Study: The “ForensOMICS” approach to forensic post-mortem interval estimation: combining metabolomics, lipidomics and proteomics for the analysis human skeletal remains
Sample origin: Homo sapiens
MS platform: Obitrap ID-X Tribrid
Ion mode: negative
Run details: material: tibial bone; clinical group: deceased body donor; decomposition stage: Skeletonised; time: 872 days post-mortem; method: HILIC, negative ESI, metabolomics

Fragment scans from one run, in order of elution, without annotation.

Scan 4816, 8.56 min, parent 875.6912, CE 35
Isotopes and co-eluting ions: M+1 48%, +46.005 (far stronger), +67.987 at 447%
Mass,intensity
160.056,4.4
168.042,20.2
580.920,4.3
663.643,4.0
815.662,100.0
875.689,5.5

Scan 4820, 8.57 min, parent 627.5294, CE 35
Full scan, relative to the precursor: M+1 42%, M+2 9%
Mass,intensity
98.010,72.9
181.827,73.5
194.099,78.5
206.810,100.0
335.337,87.7
369.912,85.7
577.104,79.0

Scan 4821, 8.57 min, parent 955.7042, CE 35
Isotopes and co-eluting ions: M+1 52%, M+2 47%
Mass,intensity
122.085,31.0
160.987,42.5
184.882,35.5
245.969,48.9
255.231,53.8
281.247,69.9
357.829,41.8
369.375,43.9
480.454,46.9
509.548,43.9
534.834,41.4
623.183,50.5
821.589,97.9
911.652,100.0

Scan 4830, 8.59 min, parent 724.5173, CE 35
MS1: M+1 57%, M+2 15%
Mass,intensity
100.934,86.4
115.921,46.6
130.983,11.2
158.976,100.0
324.826,8.4
336.943,10.3
345.861,8.4
351.087,8.5
608.338,9.4

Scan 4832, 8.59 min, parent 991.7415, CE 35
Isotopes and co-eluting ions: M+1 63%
Mass,intensity
112.985,36.0
209.117,11.1
255.232,14.5
279.231,34.6
281.247,100.0
283.263,78.9
286.314,9.3
291.195,19.0
293.211,32.9
295.226,14.8
309.205,12.7
835.054,10.2
843.822,9.3
909.694,11.4

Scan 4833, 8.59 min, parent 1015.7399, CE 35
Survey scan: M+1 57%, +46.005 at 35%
Mass,intensity
112.985,100.0
122.902,15.8
179.877,24.5
231.281,23.1
255.231,27.3
257.031,22.2
281.247,42.0
365.874,22.1
416.463,21.9
476.376,23.4
885.374,23.5

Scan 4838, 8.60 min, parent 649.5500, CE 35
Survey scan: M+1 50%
Mass,intensity
84.009,100.0
200.197,41.3
231.864,38.4
235.010,41.9
374.189,40.8
487.857,46.2
488.958,43.0
501.960,47.9
511.158,45.6

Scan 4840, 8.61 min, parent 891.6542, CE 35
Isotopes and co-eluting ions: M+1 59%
Mass,intensity
96.093,25.0
123.847,28.0
132.081,36.6
135.160,33.2
137.924,34.1
207.799,45.1
255.232,62.1
281.247,100.0
305.214,45.3
356.858,48.5
419.505,43.6

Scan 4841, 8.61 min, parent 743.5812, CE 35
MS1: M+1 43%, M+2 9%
Mass,intensity
115.091,19.2
135.911,15.8
146.194,23.4
217.141,28.0
231.059,23.0
429.899,21.7
503.503,26.1
619.617,24.2
657.357,28.7
670.543,24.8
697.383,100.0

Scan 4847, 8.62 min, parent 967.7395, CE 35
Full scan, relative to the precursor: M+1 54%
Mass,intensity
211.751,5.2
253.215,6.1
255.232,100.0
279.232,5.4
281.247,24.5
282.250,8.8
295.226,70.5
297.242,17.6
311.222,11.2
327.218,6.3
382.732,6.6
456.679,5.8
772.794,6.0
907.084,6.1

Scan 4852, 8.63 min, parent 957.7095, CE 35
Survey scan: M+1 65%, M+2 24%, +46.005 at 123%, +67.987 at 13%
Mass,intensity
107.908,18.1
136.073,24.8
172.955,27.8
221.275,27.6
255.231,63.0
281.247,45.4
294.128,33.0
423.421,28.8
446.137,30.2
779.538,45.5
911.650,100.0

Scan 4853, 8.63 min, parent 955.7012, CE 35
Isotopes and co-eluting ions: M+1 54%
Mass,intensity
117.131,7.0
182.016,9.7
253.216,24.8
255.231,33.5
256.852,9.3
281.247,17.9
524.863,11.0
675.390,10.5
777.542,39.7
786.513,9.1
809.194,11.4
819.583,26.0
852.370,11.8
909.645,100.0

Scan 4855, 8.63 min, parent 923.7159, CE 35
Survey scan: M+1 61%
Mass,intensity
99.894,35.8
130.144,38.9
156.174,55.1
156.912,46.9
253.216,100.0
255.231,72.9
281.247,82.4
413.057,57.2
601.775,70.7
684.012,62.9
732.606,66.1

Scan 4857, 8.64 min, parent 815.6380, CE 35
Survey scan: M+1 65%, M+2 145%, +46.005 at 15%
Mass,intensity
168.042,13.7
757.619,100.0

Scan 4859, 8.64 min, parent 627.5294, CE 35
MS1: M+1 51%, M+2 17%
Mass,intensity
79.014,90.0
82.069,83.6
122.095,100.0
129.856,91.7
194.091,85.3
252.865,97.4

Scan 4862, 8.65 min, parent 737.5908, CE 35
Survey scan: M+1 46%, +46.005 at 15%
Mass,intensity
97.065,80.5
110.883,22.9
117.929,23.9
240.826,39.7
248.077,29.9
255.231,50.4
266.119,32.6
283.263,56.5
471.330,81.0
484.827,35.7
499.360,54.8
688.691,34.0
723.173,35.9
737.591,100.0

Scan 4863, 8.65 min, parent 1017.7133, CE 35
Mass,intensity
112.985,100.0
129.013,10.9
212.007,13.5
220.898,13.2
281.247,28.1
305.727,16.4
307.037,14.7
309.278,19.9
434.430,16.7
463.531,16.9
501.404,14.1
563.476,14.4
616.302,15.5
976.168,16.6

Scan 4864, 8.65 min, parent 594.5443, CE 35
Mass,intensity
105.878,82.2
369.441,100.0
383.028,83.2
392.090,82.5

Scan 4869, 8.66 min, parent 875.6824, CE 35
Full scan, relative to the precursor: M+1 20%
Mass,intensity
168.042,21.3
704.012,4.2
815.662,100.0

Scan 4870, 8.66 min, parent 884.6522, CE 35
Mass,intensity
112.985,100.0
179.011,28.1
228.882,27.8
284.144,28.0
313.340,26.5
344.816,27.3
484.499,30.0
691.695,34.0
748.752,30.9
757.622,84.6
770.362,33.5
787.592,37.7
863.891,29.7
870.184,34.3

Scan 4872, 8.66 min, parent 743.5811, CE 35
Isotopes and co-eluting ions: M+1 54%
Mass,intensity
89.898,12.1
91.086,9.4
93.908,10.2
122.872,16.5
133.843,15.2
221.198,19.9
320.260,21.0
403.081,23.4
502.831,22.9
545.344,25.9
660.604,25.2
666.601,20.7
697.382,100.0

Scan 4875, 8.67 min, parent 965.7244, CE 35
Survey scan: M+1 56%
Mass,intensity
155.107,17.8
171.102,12.0
209.117,26.2
253.216,69.0
255.231,98.5
256.235,12.0
279.232,37.1
281.247,100.0
282.251,24.4
295.225,10.9
297.242,13.2
632.372,11.8
801.613,11.3
901.701,23.5

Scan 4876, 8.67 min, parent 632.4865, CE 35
Mass,intensity
123.935,7.9
179.954,6.7
239.246,7.4
306.775,7.8
309.710,7.0
356.279,100.0
364.037,7.6
378.455,6.2
407.856,6.6
499.996,8.8
520.322,7.0
542.415,7.7
543.297,7.4
583.575,7.4

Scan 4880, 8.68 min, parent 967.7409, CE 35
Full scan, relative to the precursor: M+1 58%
Mass,intensity
146.190,6.2
162.861,8.7
255.232,100.0
281.247,25.4
282.251,10.3
295.226,72.1
297.242,24.9
311.220,13.3
391.156,9.5
393.424,10.0
455.512,8.9
498.195,8.4
560.115,8.4
707.078,10.8

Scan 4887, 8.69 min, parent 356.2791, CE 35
Mass,intensity
68.091,34.1
257.224,40.2
257.843,45.0
288.202,46.2
340.955,35.2
356.279,100.0

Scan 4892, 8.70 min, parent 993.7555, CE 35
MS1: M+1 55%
Mass,intensity
147.157,4.9
164.080,5.2
255.232,18.1
281.247,100.0
282.250,8.8
283.078,6.1
295.226,50.2
297.242,14.4
329.334,6.2
339.123,6.7
407.322,6.3
525.981,7.0
567.462,7.4
863.224,7.1

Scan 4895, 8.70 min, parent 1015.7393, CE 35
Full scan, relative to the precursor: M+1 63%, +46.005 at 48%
Mass,intensity
112.985,100.0
127.016,9.9
231.927,13.7
255.231,11.4
281.247,24.4
309.279,15.1
340.702,12.5
374.780,14.5
390.974,12.6
428.715,13.5
519.068,13.2
521.020,15.0
545.760,14.3
970.140,14.1

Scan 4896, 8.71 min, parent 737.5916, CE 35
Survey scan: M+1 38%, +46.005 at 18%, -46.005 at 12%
Mass,intensity
97.065,45.9
143.146,21.3
152.000,17.9
159.170,25.4
243.901,23.1
249.267,25.0
390.814,30.7
672.260,31.3
737.591,100.0

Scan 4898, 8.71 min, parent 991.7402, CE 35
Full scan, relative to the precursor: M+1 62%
Mass,intensity
112.985,15.4
155.107,9.1
176.953,7.6
209.117,16.7
255.232,10.9
279.232,47.7
281.247,100.0
282.250,15.4
283.263,25.8
293.211,15.9
309.206,10.2
312.688,8.4
410.858,7.6
440.011,7.7

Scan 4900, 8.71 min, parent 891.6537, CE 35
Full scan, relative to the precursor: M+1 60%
Mass,intensity
96.102,6.7
118.842,8.2
133.048,8.4
190.852,10.2
207.101,17.1
228.063,10.0
281.247,100.0
334.336,11.7
352.307,12.6
369.020,11.5
429.253,11.6
672.075,12.6
827.637,24.1
